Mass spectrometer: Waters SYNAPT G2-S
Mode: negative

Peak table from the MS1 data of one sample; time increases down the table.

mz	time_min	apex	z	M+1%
294.184	12.99	3.2e2	-	-
789.758	12.99	2.8e2	-	-
182.921	12.99	2.5e2	-	-
233.155	12.99	2.4e2	-	-
721.793	12.99	2.3e2	-	-
213.015	13.04	9.0e2	-	-
516.818	13.04	5.4e2	-	-
460.860	13.04	3.6e2	-	-
586.802	13.04	3.3e2	-	-
737.761	13.04	2.4e2	-	-
137.024	13.04	2.4e2	-	-
767.764	13.04	1.8e2	-	-
183.013	13.12	4.0e2	-	-
805.755	13.12	3.3e2	-	-
135.971	13.12	2.1e2	-	-
129.976	13.18	1.2e3	-	-
364.869	13.18	6.2e2	-	-
846.724	13.18	6.1e2	-	-
350.893	13.18	4.3e2	-	-
125.929	13.18	3.6e2	-	-
197.963	13.18	3.3e2	-	-
637.818	13.18	3.2e2	-	-
835.757	13.18	2.6e2	-	-
422.826	13.18	2.4e2	-	-
132.900	13.18	2.4e2	-	-
448.835	13.18	2.0e2	-	-
328.811	13.18	1.9e2	-	-
348.895	13.26	2.4e3	-	-
652.791	13.26	2.1e3	-	-
804.738	13.26	2.1e3	-	-
500.843	13.26	2.0e3	-	-
584.804	13.26	1.4e3	-	-
196.947	13.26	1.2e3	-	-
710.749	13.26	7.2e2	-	-
668.765	13.26	6.8e2	-	-
654.793	13.26	6.8e2	-	-
401.913	13.26	6.5e2	-	-
712.746	13.26	6.4e2	-	-
135.895	13.26	6.2e2	-	-
806.738	13.26	5.9e2	-	-
705.805	13.26	4.7e2	-	-
794.708	13.26	4.6e2	-	-
485.880	13.26	4.3e2	-	-
349.911	13.26	3.9e2	-	-
560.799	13.26	3.8e2	-	-
796.708	13.26	3.7e2	-	-
802.770	13.26	3.3e2	-	-
180.923	13.26	3.2e2	-	-
434.855	13.26	3.1e2	-	-
644.760	13.26	3.0e2	-	-
728.720	13.26	2.0e2	-	-
774.789	13.32	1.6e3	-	-
830.748	13.32	1.5e3	1	36
526.853	13.32	1.5e3	-	-
458.867	13.32	1.3e3	-	-
762.762	13.32	1.3e3	-	-
542.828	13.32	1.1e3	-	-
778.736	13.32	9.4e2	-	-
832.790	13.32	9.0e2	-	-
773.793	13.32	8.8e2	-	-
696.772	13.32	8.8e2	-	-
626.789	13.32	8.4e2	-	-
689.833	13.32	7.6e2	-	-
843.756	13.32	7.3e2	1	63
807.784	13.32	5.7e2	-	-
250.965	13.32	5.2e2	-	-
822.762	13.32	5.1e2	-	-
586.807	13.32	5.0e2	-	-
670.768	13.32	4.0e2	-	-
308.916	13.38	1.2e3	-	-
240.928	13.38	1.1e3	-	-
324.890	13.38	5.7e2	-	-
114.989	13.38	5.5e2	-	-
325.184	13.46	2.1e3	1	20
132.868	13.46	1.7e3	-	-
134.865	13.46	1.5e3	-	-
136.862	13.46	6.4e2	-	-
102.933	13.46	6.2e2	-	-
200.881	13.52	2.1e3	-	-
421.225	13.52	2.0e3	-	-
114.934	13.52	1.2e3	-	-
168.989	13.52	1.0e3	-	-
149.994	13.52	9.0e2	-	-
129.936	13.52	7.6e2	-	-
279.614	13.52	7.3e2	-	-
246.886	13.52	7.1e2	-	-
178.949	13.52	3.5e2	-	-
270.864	13.52	3.0e2	-	-
342.873	13.52	2.3e2	-	-
224.062	13.59	1.3e3	-	-
261.850	13.59	1.0e3	-	-
294.829	13.59	8.1e2	-	-
245.067	13.59	6.7e2	-	-
238.078	13.59	6.5e2	-	-
265.828	13.59	4.7e2	-	-
584.232	13.59	4.3e2	-	-
392.846	13.59	2.5e2	-	-
297.828	13.59	1.4e2	-	-
217.861	13.65	6.5e2	-	-
391.842	13.65	4.9e2	-	-
166.910	13.65	4.2e2	-	-
437.846	13.65	4.1e2	-	-
505.800	13.65	3.9e2	-	-
258.914	13.65	3.8e2	-	-
279.856	13.65	3.4e2	-	-
144.943	13.65	1.8e2	-	-
307.856	13.73	1.8e3	1	19
263.865	13.73	9.8e2	-	-
291.882	13.73	9.2e2	-	-
323.855	13.73	7.7e2	-	-
482.809	13.73	7.6e2	-	-
211.908	13.73	7.6e2	-	-
117.935	13.73	7.5e2	-	-
163.941	13.73	7.5e2	-	-
407.814	13.73	5.8e2	-	-
443.829	13.73	5.6e2	-	-
310.929	13.73	5.4e2	-	-
495.738	13.73	4.4e2	-	-
191.935	13.73	4.0e2	-	-
173.871	13.73	3.7e2	-	-
394.889	13.73	3.4e2	-	-
486.784	13.73	3.3e2	-	-
416.845	13.73	3.2e2	-	-
375.845	13.73	3.0e2	-	-
162.982	13.73	2.9e2	-	-
339.826	13.73	2.8e2	-	-
190.873	13.73	2.8e2	-	-
275.906	13.73	2.2e2	-	-
273.890	13.73	2.0e2	-	-
469.820	13.73	1.9e2	-	-
438.780	13.73	1.5e2	-	-
262.858	13.79	2.0e3	-	-
167.918	13.79	1.1e3	-	-
161.926	13.79	9.9e2	-	-
135.902	13.79	9.1e2	-	-
143.936	13.79	8.2e2	-	-
218.868	13.79	7.1e2	-	-
206.973	13.79	6.7e2	-	-
278.853	13.79	6.6e2	-	-
463.766	13.79	6.4e2	-	-
225.897	13.79	6.1e2	-	-
359.870	13.79	5.8e2	-	-
342.825	13.79	4.9e2	-	-
395.779	13.79	4.8e2	-	-
137.899	13.79	4.6e2	-	-
618.785	13.79	4.3e2	-	-
335.888	13.79	4.2e2	-	-
227.885	13.79	3.6e2	-	-
346.840	13.79	3.4e2	-	-
550.797	13.79	3.3e2	-	-
388.801	13.79	2.8e2	-	-
660.714	13.79	2.7e2	-	-
401.832	13.79	2.7e2	-	-
478.770	13.79	2.3e2	-	-
543.786	13.79	1.8e2	-	-
603.756	13.79	1.8e2	-	-
268.849	13.79	1.6e2	-	-
207.931	13.84	1.9e3	-	-
424.817	13.84	1.8e3	1	18
297.901	13.84	7.6e2	-	-
350.857	13.84	7.3e2	-	-
229.874	13.84	5.9e2	-	-
233.930	13.84	5.3e2	-	-
556.815	13.84	4.5e2	-	-
285.907	13.84	4.3e2	-	-
595.697	13.84	3.7e2	-	-
149.928	13.84	3.6e2	-	-
329.838	13.84	3.5e2	-	-
260.863	13.84	3.5e2	-	-
456.787	13.84	2.8e2	-	-
486.832	13.84	2.4e2	-	-
312.840	13.84	2.2e2	-	-
537.769	13.84	2.2e2	-	-
531.754	13.84	1.8e2	-	-
673.743	13.84	1.7e2	-	-
488.827	13.92	1.2e3	1	30
492.804	13.92	8.6e2	1	26
605.756	13.92	5.2e2	-	-
245.859	13.92	3.8e2	-	-
418.844	13.92	3.7e2	-	-
624.803	13.92	3.3e2	-	-
475.800	13.92	2.5e2	-	-
273.862	13.92	2.2e2	-	-
692.788	13.92	1.9e2	-	-
379.819	13.92	1.7e2	-	-
237.907	13.98	7.8e2	-	-
329.873	13.98	7.3e2	1	34
439.886	13.98	5.7e2	-	-
290.885	13.98	4.8e2	-	-
193.918	13.98	4.0e2	-	-
428.792	13.98	3.7e2	-	-
506.770	13.98	2.9e2	-	-
165.903	13.98	2.5e2	-	-
349.852	13.98	2.4e2	-	-
247.892	13.98	2.3e2	-	-
162.932	13.98	2.2e2	-	-
423.817	13.98	2.1e2	-	-
303.914	13.98	2.0e2	-	-
153.920	13.98	1.9e2	-	-
776.638	13.98	1.9e2	-	-
631.712	13.98	1.9e2	-	-
511.850	13.98	1.6e2	-	-
379.855	13.98	1.5e2	-	-
197.902	14.06	2.9e2	-	-
466.852	14.06	2.5e2	-	-
369.862	14.06	2.1e2	-	-
611.808	14.06	1.6e2	-	-
254.927	14.06	1.4e2	-	-
491.801	14.06	1.3e2	-	-
329.871	14.12	7.3e2	-	-
335.890	14.12	3.0e2	-	-
376.878	14.12	2.0e2	-	-
575.760	14.12	1.8e2	-	-
248.903	14.19	3.2e2	-	-
107.051	14.19	3.0e2	-	-
527.816	14.19	2.9e2	-	-
501.859	14.19	1.9e2	-	-
328.905	14.19	1.9e2	-	-
237.924	14.19	1.7e2	-	-
303.846	14.19	1.2e2	-	-
459.829	14.25	6.4e2	-	-
241.901	14.25	4.0e2	-	-
272.882	14.25	2.1e2	-	-
178.950	14.25	1.7e2	-	-
669.804	14.25	1.5e2	-	-
254.919	14.31	8.8e2	-	-
229.914	14.31	1.4e2	-	-
226.876	14.31	1.2e2	-	-
624.795	14.39	1.8e2	-	-
164.957	14.39	1.4e2	-	-
443.833	14.39	1.3e2	-	-
245.861	14.44	4.2e2	-	-
188.010	14.44	2.1e2	-	-
565.806	14.44	1.8e2	-	-
384.876	14.44	1.4e2	-	-
381.834	14.52	3.6e2	-	-
611.812	14.52	1.7e2	-	-
413.834	14.52	1.7e2	-	-
231.932	14.58	1.6e2	-	-
